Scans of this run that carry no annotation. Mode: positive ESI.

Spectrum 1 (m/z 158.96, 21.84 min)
55.9348 29.0, 56.9651 4.7, 61.0109 3.4, 62.0186 2.1, 62.9293 23.2, 62.9901 3.7, 63.0066 9.3, 63.9980 28.9, 65.9937 26.5, 71.9293 3.5, 72.0444 10.1, 72.0809 2.7, 72.9370 4.3, 79.0213 100.0, 81.0171 99.8, 90.9478 4.7, 90.9767 45.7, 107.1032 1.9, 121.9662 2.5, 125.9610 4.3, 135.9818 4.2, 146.9618 2.6

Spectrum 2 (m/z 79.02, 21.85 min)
61.0109 23.3, 62.0187 7.4, 62.9901 3.8, 63.9979 100.0, 79.0212 78.5

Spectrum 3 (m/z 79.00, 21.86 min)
61.0109 23.3, 62.0187 7.5, 62.9901 4.1, 63.9979 100.0

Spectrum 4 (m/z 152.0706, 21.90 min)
51.0233 1.9, 53.0390 23.1, 55.0182 2.6, 63.0232 1.4, 65.0388 2.9, 67.0417 1.7, 79.0542 51.8, 80.0494 1.9, 81.0335 13.5, 89.0385 6.8, 92.0494 2.0, 95.0491 4.7, 106.0651 24.0, 107.0491 100.0, 109.0284 8.7, 110.0601 11.2, 111.0440 1.6, 123.0439 4.7, 134.0600 15.6, 135.0440 29.5, 152.0706 34.8

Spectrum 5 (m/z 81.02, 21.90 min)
61.0109 1.2, 63.0067 26.0, 64.0145 7.7, 64.9859 4.3, 65.9937 100.0, 81.0170 82.6

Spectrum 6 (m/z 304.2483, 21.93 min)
53.0026 8.9, 55.0546 19.3, 57.0702 1.5, 67.0546 1.2, 69.0700 100.0, 71.0491 1.3, 82.9257 1.1, 83.0855 4.6, 91.0542 6.3, 101.1214 1.3, 111.1169 71.0, 113.0959 1.0, 269.9870 1.2

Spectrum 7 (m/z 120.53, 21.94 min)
56.9651 2.2, 61.0109 13.2, 62.0187 3.8, 62.9901 3.1, 63.9979 53.4, 65.0012 1.1, 79.0212 100.0, 80.0208 2.1, 80.0245 5.8, 80.0494 1.6, 86.0035 1.3, 95.0089 1.2

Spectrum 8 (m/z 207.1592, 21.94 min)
53.0025 5.6, 53.0390 1.9, 55.0546 28.9, 57.0702 55.9, 59.0494 2.4, 64.9874 1.2, 73.0647 2.6, 81.0335 1.7, 83.0854 5.1, 89.0597 100.0, 101.0962 9.4, 107.0705 9.1, 109.0285 2.1, 130.0863 2.2, 133.0858 5.6, 151.0967 1.4, 178.8693 1.3

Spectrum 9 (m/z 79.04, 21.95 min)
61.0109 23.8, 62.0187 7.1, 62.9901 3.6, 63.9979 100.0

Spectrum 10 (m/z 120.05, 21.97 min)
61.0109 13.9, 62.0187 3.9, 62.9902 2.7, 63.9979 55.1, 79.0212 100.0

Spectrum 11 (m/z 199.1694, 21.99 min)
53.0026 11.7, 53.0390 1.1, 53.9978 1.2, 55.0546 21.5, 57.0702 2.0, 67.0544 1.4, 69.0700 100.0, 71.0492 2.8, 83.0855 3.7, 97.0077 1.2, 111.1169 30.4

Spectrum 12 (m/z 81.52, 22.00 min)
61.0109 1.5, 63.0067 23.0, 64.0100 1.2, 64.0145 7.8, 64.9859 5.0, 65.9937 100.0, 66.9970 2.0

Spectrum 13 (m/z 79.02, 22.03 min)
61.0109 24.8, 62.0187 7.3, 62.9901 3.8, 63.9979 100.0, 79.0212 81.4

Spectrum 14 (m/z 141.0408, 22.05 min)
55.0546 1.1, 56.9651 100.0, 62.9902 34.9, 63.9980 63.6, 65.9936 1.3, 74.9754 4.5, 79.0212 21.2, 81.0170 5.6, 81.0700 1.1, 86.0036 7.0, 92.9859 1.7, 95.0089 5.8, 95.0604 8.3, 95.0855 2.4, 96.0680 1.5, 98.9842 15.3, 100.0756 4.2, 109.0199 1.1, 113.0426 5.0

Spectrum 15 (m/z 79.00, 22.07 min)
61.0109 23.0, 62.0187 7.4, 62.9902 3.6, 63.9979 100.0

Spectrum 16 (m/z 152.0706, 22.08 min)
51.0233 2.2, 53.0390 23.1, 55.0182 2.7, 65.0388 5.6, 77.0386 1.8, 79.0543 51.1, 80.0494 1.7, 81.0336 11.6, 89.0386 7.3, 92.0494 1.6, 95.0492 4.5, 105.0448 2.1, 106.0652 25.9, 107.0492 100.0, 109.0285 7.9, 110.0601 10.3, 111.0442 2.0, 115.9641 1.6, 123.0440 5.5, 134.0601 15.0, 135.0441 27.8, 152.0707 30.0

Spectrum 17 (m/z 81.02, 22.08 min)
61.0109 1.1, 63.0067 26.0, 64.0145 7.6, 64.9859 3.7, 65.9937 100.0, 81.0171 85.1

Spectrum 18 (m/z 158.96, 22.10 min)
55.9348 24.5, 56.9651 4.4, 61.0109 3.9, 62.9293 23.8, 63.0067 3.8, 63.9980 25.5, 65.9937 23.6, 71.9294 3.5, 72.0445 12.3, 72.0808 3.7, 72.9371 7.5, 79.0213 100.0, 81.0171 93.7, 85.0260 1.7, 90.9476 10.8, 90.9767 46.1, 91.0541 2.0, 95.0088 3.7, 108.9583 2.2, 114.0552 2.1, 116.0051 2.3, 121.9661 2.9, 125.9608 2.5, 135.9820 2.8, 146.9617 1.8

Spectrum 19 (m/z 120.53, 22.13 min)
56.9651 2.2, 61.0109 12.4, 62.0187 3.1, 62.9901 2.6, 63.9979 53.0, 65.0012 1.2, 79.0212 100.0, 80.0207 2.2, 80.0245 6.1, 80.0494 1.5, 95.0088 1.4

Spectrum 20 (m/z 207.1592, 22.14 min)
53.0025 5.9, 53.0389 2.7, 53.9109 1.2, 55.0546 28.6, 57.0702 56.6, 59.0495 1.9, 73.0649 1.2, 76.9426 1.2, 81.0334 1.6, 83.0854 5.8, 87.0442 1.6, 89.0597 100.0, 101.0961 13.3, 107.0703 10.8, 109.0284 3.2, 130.0863 2.7, 133.0859 7.3, 136.0968 1.2, 141.0369 1.3, 146.1624 1.6, 163.0448 1.4

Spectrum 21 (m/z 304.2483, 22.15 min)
53.0025 8.2, 53.0389 1.0, 55.0546 18.5, 57.0702 1.7, 58.0654 1.2, 67.0543 1.5, 69.0700 100.0, 71.0492 1.5, 83.0855 1.9, 91.0541 4.4, 94.9434 1.1, 111.1168 70.1, 141.9662 1.1, 280.1331 1.0, 293.7754 1.2, 294.6797 1.1

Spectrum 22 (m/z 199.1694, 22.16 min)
53.0026 11.2, 55.0546 17.9, 57.0702 2.3, 67.0543 2.0, 69.0700 100.0, 71.0492 2.5, 83.0855 3.6, 111.1169 31.9, 125.0026 1.0

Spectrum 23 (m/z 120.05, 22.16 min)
61.0109 13.1, 62.0187 3.6, 62.9901 2.3, 63.9979 48.1, 79.0212 100.0

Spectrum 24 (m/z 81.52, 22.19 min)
63.0067 23.0, 64.0100 1.0, 64.0145 7.6, 64.9859 3.5, 65.9937 100.0, 66.9970 2.1

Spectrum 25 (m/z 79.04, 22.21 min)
61.0109 23.7, 62.0187 7.0, 62.9902 3.8, 63.9979 100.0

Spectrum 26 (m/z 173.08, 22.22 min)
55.0182 5.3, 55.9347 8.4, 67.0544 6.8, 79.0541 6.3, 86.0966 12.5, 90.9768 10.9, 95.0855 5.8, 101.8959 5.5, 155.8974 5.6, 173.0786 100.0

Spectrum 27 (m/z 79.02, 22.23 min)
61.0109 23.5, 62.0187 7.2, 62.9902 4.0, 63.9980 100.0, 79.0212 81.5

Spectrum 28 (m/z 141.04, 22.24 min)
56.9651 100.0, 62.9902 36.5, 63.9980 63.4, 67.0544 1.9, 74.0963 1.2, 74.9755 2.6, 79.0213 19.8, 81.0170 6.5, 81.0699 1.7, 86.0036 13.5, 95.0089 8.9, 95.0605 8.9, 95.0856 4.7, 96.0683 1.1, 98.9842 15.6, 100.0756 4.9, 100.9372 1.1, 104.0140 1.4, 112.0394 1.3, 113.0426 7.3, 121.0640 1.2, 141.0378 1.1

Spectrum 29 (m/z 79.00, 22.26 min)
61.0109 24.3, 62.0187 7.3, 62.9901 3.8, 63.9979 100.0

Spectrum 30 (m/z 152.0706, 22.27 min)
51.0233 2.4, 53.0390 23.1, 55.0182 2.5, 65.0387 5.1, 67.0417 1.8, 77.0385 1.8, 79.0542 48.3, 81.0335 14.0, 89.0385 6.2, 92.0494 2.1, 95.0491 6.7, 106.0651 25.7, 107.0491 100.0, 109.0284 10.4, 110.0601 12.7, 111.0440 3.2, 123.0440 5.2, 134.0600 16.7, 135.0440 32.5, 152.0706 31.0

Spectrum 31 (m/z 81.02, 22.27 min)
61.0109 1.0, 63.0067 24.6, 64.0145 7.2, 64.9859 4.0, 65.9937 100.0, 81.0170 80.3

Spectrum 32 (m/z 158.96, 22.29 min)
55.9347 28.8, 56.9650 8.7, 61.0109 4.7, 62.9293 19.9, 62.9902 2.0, 63.0067 3.7, 63.9979 29.8, 65.9937 27.1, 71.9294 2.8, 72.0444 12.2, 72.0808 4.6, 72.9372 7.9, 79.0212 91.8, 81.0170 100.0, 86.0035 2.3, 88.0225 1.7, 90.9477 9.9, 90.9767 53.4, 95.0088 3.3, 100.0758 2.4, 108.0131 1.8, 108.9585 3.3, 114.0551 3.4, 131.1179 2.3, 133.0014 1.9, 135.9820 7.6, 146.9618 2.7, 153.9560 2.7

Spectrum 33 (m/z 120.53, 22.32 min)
56.9651 2.3, 61.0109 13.2, 62.0187 4.0, 62.9901 3.2, 63.9979 53.5, 65.0013 1.1, 79.0212 100.0, 80.0208 2.0, 80.0246 5.9, 80.0494 1.2, 86.0035 1.7, 95.0089 1.6

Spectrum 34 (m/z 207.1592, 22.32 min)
53.0025 6.1, 53.0388 1.6, 55.0546 26.1, 57.0702 65.5, 59.0494 2.0, 73.0647 2.3, 81.0335 1.3, 83.0855 6.1, 89.0597 100.0, 101.0962 13.1, 107.0703 9.0, 109.0283 2.6, 130.0864 3.0, 133.0859 5.7, 168.9175 1.4, 171.1281 1.3

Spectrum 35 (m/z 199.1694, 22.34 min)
53.0026 11.0, 55.0546 16.8, 57.0702 2.5, 67.0544 1.1, 69.0700 100.0, 71.0492 2.6, 83.0855 3.6, 97.0078 1.2, 111.1169 34.2

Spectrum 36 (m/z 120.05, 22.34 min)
61.0109 12.7, 62.0187 3.5, 62.9901 2.3, 63.9979 47.3, 79.0212 100.0

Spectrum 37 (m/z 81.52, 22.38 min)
61.0109 1.1, 63.0067 24.9, 64.0145 7.7, 64.9859 3.7, 65.9937 100.0, 66.9970 1.7

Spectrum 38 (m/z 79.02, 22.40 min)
61.0109 23.0, 62.0187 7.9, 62.9901 3.9, 63.9979 100.0, 79.0212 81.9

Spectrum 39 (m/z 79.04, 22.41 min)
61.0109 23.8, 62.0187 7.6, 62.9902 3.7, 63.9979 100.0

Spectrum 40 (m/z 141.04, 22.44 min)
55.0545 1.2, 56.9651 100.0, 57.0702 1.1, 61.0108 1.3, 62.9901 29.5, 63.9979 59.4, 67.0543 4.0, 74.9753 5.4, 79.0212 19.1, 81.0169 4.8, 81.0699 1.4, 86.0036 10.1, 92.9859 1.3, 95.0088 15.7, 95.0604 9.8, 95.0855 2.0, 96.0681 1.1, 98.9841 11.4, 100.0758 4.1, 112.0396 1.2, 113.0426 4.7, 141.0380 1.1

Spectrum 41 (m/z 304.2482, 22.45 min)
53.0026 9.9, 55.0546 19.4, 57.0702 1.4, 69.0700 100.0, 91.0543 4.8, 111.1169 66.7

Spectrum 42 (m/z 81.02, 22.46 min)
61.0109 1.1, 63.0067 24.8, 64.0145 7.7, 64.9859 3.3, 65.9937 100.0, 81.0170 82.4

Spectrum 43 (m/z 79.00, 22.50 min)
61.0109 24.2, 62.0187 7.4, 62.9901 3.8, 63.9979 100.0

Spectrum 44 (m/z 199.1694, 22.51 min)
53.0026 10.4, 53.0390 1.3, 55.0546 19.9, 57.0702 2.1, 67.0543 1.9, 69.0700 100.0, 71.0492 2.0, 83.0855 3.0, 97.0078 1.0, 111.1169 29.8

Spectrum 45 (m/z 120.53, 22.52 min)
56.9651 2.6, 61.0109 13.1, 62.0187 3.7, 62.9902 3.3, 63.9979 50.3, 64.9973 1.3, 65.0013 1.2, 79.0212 100.0, 80.0207 2.0, 80.0245 5.4, 80.0495 1.2, 86.0035 1.3, 95.0089 1.5

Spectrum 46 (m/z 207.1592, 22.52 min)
53.0025 6.9, 53.0389 2.1, 54.0772 1.1, 55.0546 27.4, 57.0702 59.6, 59.0494 3.1, 67.0544 2.6, 73.0355 1.2, 73.0648 3.4, 81.0335 2.2, 83.0854 7.8, 89.0597 100.0, 101.0961 12.8, 107.0702 7.8, 109.0284 2.4, 125.9667 1.4, 130.0696 1.3, 130.0861 4.9, 133.0858 2.5, 140.8171 1.4, 142.1224 1.3, 151.0967 2.7, 168.0299 1.4

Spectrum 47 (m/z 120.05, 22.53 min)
61.0109 11.9, 62.0187 3.6, 62.9901 2.3, 63.9979 46.9, 79.0212 100.0

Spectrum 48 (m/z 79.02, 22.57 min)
61.0109 22.9, 62.0187 6.9, 62.9902 3.8, 63.9979 100.0, 79.0212 80.6

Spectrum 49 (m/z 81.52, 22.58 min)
63.0067 26.0, 64.0145 7.7, 64.9859 3.8, 65.9937 100.0, 66.9970 1.7

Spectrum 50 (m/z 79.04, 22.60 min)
61.0109 22.8, 62.0187 7.0, 62.9902 3.5, 63.9980 100.0

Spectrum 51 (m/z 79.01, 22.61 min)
61.0109 24.0, 62.0187 7.4, 62.9901 3.6, 63.9979 100.0

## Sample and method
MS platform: Q Exactive
Run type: standard
Method: MS/MS fragmentation, positive mode
Material: metabolite standard mixture 3 (sugars, organic acids, phosphates, nucleotides)
Study: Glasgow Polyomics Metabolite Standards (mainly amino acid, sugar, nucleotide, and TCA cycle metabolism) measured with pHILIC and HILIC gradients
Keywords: Metabolite Standards, Reference Compounds, Amino acids, Sugars, TCA cycle intermediates, pHILIC
MassIVE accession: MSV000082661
